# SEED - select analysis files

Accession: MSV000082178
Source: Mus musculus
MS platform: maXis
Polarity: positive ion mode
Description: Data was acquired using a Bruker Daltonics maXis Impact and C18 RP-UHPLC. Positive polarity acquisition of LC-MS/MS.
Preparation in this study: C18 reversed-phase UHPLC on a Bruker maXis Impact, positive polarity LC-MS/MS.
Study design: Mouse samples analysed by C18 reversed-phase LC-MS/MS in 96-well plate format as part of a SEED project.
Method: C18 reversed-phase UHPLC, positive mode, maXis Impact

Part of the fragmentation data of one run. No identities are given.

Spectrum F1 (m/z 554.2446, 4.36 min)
86.097,2 / 120.080,2 / 136.077,2 / 137.056,1 / 180.102,2 / 185.165,1 / 187.142,1 / 201.126,1 / 437.181,2 / 484.243,2 / 500.219,1 / 518.229,8 / 519.221,2 / 536.237,20 / 537.240,7 / 538.234,2 / 551.304,1 / 552.301,2 / 554.245,100

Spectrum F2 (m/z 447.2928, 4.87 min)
120.081,1 / 185.136,1 / 285.182,2 / 445.274,2 / 447.293,100

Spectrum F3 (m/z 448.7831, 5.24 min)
95.085,5 / 105.069,4 / 109.101,4 / 121.103,2 / 131.087,3 / 133.102,5 / 135.117,4 / 145.102,3 / 147.118,6 / 149.132,3 / 159.117,12 / 161.134,6 / 173.133,3 / 177.127,4 / 185.133,2 / 193.126,3 / 195.138,6 / 199.149,6 / 337.252,2 / 355.264,24 / 356.267,6 / 373.273,7 / 410.264,3 / 410.759,2 / 411.221,6 / 419.766,2 / 429.232,31 / 430.235,9 / 437.271,4 / 437.775,2 / 446.281,12 / 446.781,5 / 447.242,100

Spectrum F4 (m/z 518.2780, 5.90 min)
395.226,6 / 413.235,44 / 414.242,17 / 415.197,5 / 415.238,5 / 431.248,86 / 432.247,27 / 433.188,5 / 447.243,10 / 448.242,5 / 449.257,96 / 450.262,32 / 465.253,15 / 466.260,6 / 467.267,100 / 468.274,19 / 469.280,8 / 477.243,5 / 495.263,31 / 496.268,5

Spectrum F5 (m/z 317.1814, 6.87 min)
79.052,33 / 81.070,49 / 95.085,31 / 97.065,33 / 105.071,41 / 107.086,29 / 109.104,26 / 121.101,44 / 131.001,100 / 133.101,67 / 145.105,34 / 147.029,27 / 147.115,63 / 149.012,58 / 156.040,45 / 167.023,55 / 184.051,28

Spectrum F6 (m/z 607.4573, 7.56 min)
337.238,34 / 338.237,8 / 605.421,8 / 607.459,100

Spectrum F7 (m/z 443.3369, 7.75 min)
215.179,5 / 441.298,11 / 443.336,100

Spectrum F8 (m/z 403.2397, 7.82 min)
148.074,7 / 173.085,25 / 174.092,38 / 175.098,11 / 176.110,8 / 187.099,15 / 188.109,77 / 189.114,10 / 198.091,7 / 202.126,39 / 203.127,8 / 213.115,28 / 214.121,10 / 216.138,9 / 228.139,66 / 229.145,10 / 241.146,7 / 266.157,7 / 304.167,7 / 317.130,8 / 319.150,8 / 332.151,11 / 333.163,18 / 344.187,16 / 345.161,15 / 346.171,8 / 347.178,18 / 348.180,9 / 359.173,17 / 361.185,7 / 372.185,60 / 373.195,100 / 374.199,30 / 387.209,38 / 388.220,20 / 403.242,68

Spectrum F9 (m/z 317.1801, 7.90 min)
110.976,7 / 128.986,11 / 133.992,4 / 146.998,8 / 151.042,3 / 161.015,5 / 189.047,3 / 190.053,3 / 205.091,3 / 208.059,4 / 245.109,6 / 257.107,4 / 279.132,6 / 317.182,100

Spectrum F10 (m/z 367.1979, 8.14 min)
97.971,5 / 98.977,4 / 115.980,4 / 123.014,8 / 137.029,7 / 237.083,5 / 277.107,4 / 367.196,100

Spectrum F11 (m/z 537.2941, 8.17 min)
422.250,2 / 436.263,2 / 437.274,6 / 463.238,4 / 464.255,3 / 508.253,5 / 509.296,35 / 510.298,15 / 511.300,3 / 521.267,4 / 522.268,7 / 523.273,5 / 537.289,100

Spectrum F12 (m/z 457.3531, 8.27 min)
130.050,6 / 162.025,21 / 165.093,35 / 166.097,5 / 177.094,7 / 191.112,6 / 205.124,10 / 457.355,100

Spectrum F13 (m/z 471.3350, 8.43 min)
188.072,19 / 471.334,100

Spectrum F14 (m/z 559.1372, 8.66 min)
223.051,4 / 224.062,3 / 225.063,9 / 226.072,3 / 227.043,5 / 287.013,7 / 299.065,5 / 301.064,5 / 355.074,4 / 356.077,4 / 357.075,10 / 358.080,3 / 373.109,3 / 559.139,100

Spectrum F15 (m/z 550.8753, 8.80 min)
87.045,100

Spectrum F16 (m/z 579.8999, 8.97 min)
81.030,12 / 87.045,100 / 184.893,12 / 203.133,24 / 352.839,12 / 533.340,12 / 559.371,32 / 577.492,11

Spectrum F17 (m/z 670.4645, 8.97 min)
87.045,5 / 117.094,8 / 175.135,5 / 233.180,6 / 622.036,4 / 670.470,100

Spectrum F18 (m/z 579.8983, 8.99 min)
87.045,100 / 88.049,13 / 204.137,12 / 559.373,38 / 577.358,74 / 578.358,25

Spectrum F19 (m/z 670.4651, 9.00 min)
117.092,8 / 670.469,100

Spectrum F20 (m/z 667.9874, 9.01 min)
622.044,100

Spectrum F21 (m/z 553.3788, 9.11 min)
87.044,3 / 184.892,3 / 271.125,3 / 355.079,3 / 550.639,18 / 551.652,10 / 553.381,100

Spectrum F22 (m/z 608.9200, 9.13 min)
87.046,100 / 117.092,14 / 203.130,19 / 588.399,23 / 588.897,22 / 591.375,14

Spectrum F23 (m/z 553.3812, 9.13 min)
89.064,3 / 184.890,5 / 444.793,3 / 550.639,22 / 551.646,8 / 553.380,100

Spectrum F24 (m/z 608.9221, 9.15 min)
87.045,100 / 88.049,8 / 145.087,8 / 203.129,14 / 534.365,6 / 547.281,20 / 559.383,8 / 588.392,19 / 588.899,15 / 607.303,98

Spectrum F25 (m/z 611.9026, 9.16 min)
87.046,31 / 145.090,2 / 184.894,3 / 203.129,4 / 311.299,3 / 341.199,5 / 417.251,3 / 588.394,10 / 588.898,2 / 608.306,4 / 609.311,4 / 609.415,2 / 611.902,100

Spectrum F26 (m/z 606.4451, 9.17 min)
87.046,100 / 117.092,9 / 145.088,11 / 184.895,9 / 203.132,16 / 547.279,43 / 548.293,9 / 588.402,9 / 603.415,22 / 604.420,11

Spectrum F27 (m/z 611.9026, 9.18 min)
87.045,34 / 417.254,7 / 588.399,10 / 588.896,5 / 591.375,3 / 608.298,6 / 609.309,7 / 611.902,100

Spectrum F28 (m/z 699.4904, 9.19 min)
117.092,10 / 175.138,9 / 184.076,5 / 226.957,4 / 288.928,5 / 389.256,5 / 699.492,100

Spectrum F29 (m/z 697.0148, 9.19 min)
117.091,100 / 175.135,79 / 233.178,90 / 563.385,53

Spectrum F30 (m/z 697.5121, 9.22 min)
117.091,100 / 175.133,40

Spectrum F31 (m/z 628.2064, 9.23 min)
73.049,8 / 91.060,5 / 149.048,5 / 167.058,9 / 207.036,2 / 223.068,56 / 224.067,12 / 225.047,26 / 226.048,5 / 227.045,4 / 267.003,6 / 281.057,11 / 282.056,2 / 285.015,41 / 286.015,9 / 287.013,5 / 297.088,9 / 299.067,61 / 300.067,15 / 301.065,7 / 303.027,3 / 341.025,6 / 355.077,100 / 356.076,32 / 357.073,19 / 358.075,4 / 359.035,25 / 360.034,9 / 361.032,5 / 371.109,22 / 372.110,7 / 373.091,8 / 429.093,7 / 430.096,4 / 431.093,2 / 445.130,4

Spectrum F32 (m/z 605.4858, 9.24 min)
87.046,6 / 145.088,4 / 307.225,12 / 321.247,11 / 603.356,3 / 603.422,7 / 605.486,100

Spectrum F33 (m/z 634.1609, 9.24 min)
158.968,6 / 223.068,12 / 224.068,13 / 225.062,13 / 226.044,5 / 226.955,8 / 227.049,7 / 283.053,5 / 285.006,9 / 286.013,6 / 287.007,7 / 288.015,6 / 299.071,5 / 300.067,11 / 301.062,10 / 302.069,14 / 355.077,9 / 356.078,13 / 357.076,22 / 358.074,24 / 359.043,5 / 359.072,7 / 360.046,5 / 361.034,11 / 362.036,5 / 363.032,5 / 373.113,4 / 374.107,4 / 631.406,11 / 632.438,5 / 634.160,100

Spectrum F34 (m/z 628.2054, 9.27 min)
73.045,5 / 87.046,8 / 91.059,6 / 149.046,11 / 167.059,5 / 184.895,6 / 223.068,66 / 224.070,8 / 225.049,21 / 226.039,6 / 267.010,8 / 281.058,10 / 285.014,38 / 286.018,13 / 297.087,6 / 299.067,47 / 300.070,11 / 301.067,12 / 341.022,6 / 355.075,100 / 356.076,26 / 357.076,17 / 359.036,14 / 360.035,7 / 371.109,28 / 372.107,8 / 373.089,8 / 429.101,5 / 625.941,5 / 626.482,5

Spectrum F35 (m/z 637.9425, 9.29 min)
87.045,100 / 117.092,12 / 145.089,20 / 175.133,13 / 203.136,17 / 226.952,25 / 617.417,33 / 635.159,28 / 636.153,13

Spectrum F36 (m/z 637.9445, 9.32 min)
87.046,100 / 88.050,6 / 99.084,7 / 117.092,18 / 145.088,8 / 158.969,7 / 184.896,5 / 203.130,11 / 226.950,7 / 233.178,6 / 261.174,9 / 399.234,5 / 475.296,8 / 533.337,5 / 573.384,5 / 617.421,17 / 617.916,15 / 618.424,9

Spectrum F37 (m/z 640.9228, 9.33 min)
87.046,31 / 88.048,2 / 203.133,8 / 341.198,2 / 417.255,4 / 475.298,2 / 588.898,2 / 591.386,2 / 617.419,7 / 617.929,5 / 618.423,2 / 640.923,100

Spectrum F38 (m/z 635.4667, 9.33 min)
87.046,100 / 88.050,6 / 117.091,7 / 145.087,7 / 175.137,9 / 203.131,15 / 204.139,7 / 226.955,8 / 233.179,7 / 255.167,6 / 261.173,14 / 341.200,10 / 475.298,9 / 617.412,6 / 632.405,10 / 633.167,18

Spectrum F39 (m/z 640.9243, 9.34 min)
87.045,28 / 200.123,2 / 203.133,7 / 319.219,2 / 341.199,4 / 359.217,2 / 417.247,3 / 475.297,4 / 533.340,3 / 591.384,3 / 617.416,12 / 617.922,7 / 618.422,3 / 640.923,100

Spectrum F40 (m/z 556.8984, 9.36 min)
87.046,59 / 157.126,100 / 158.969,56 / 240.925,72 / 554.364,68
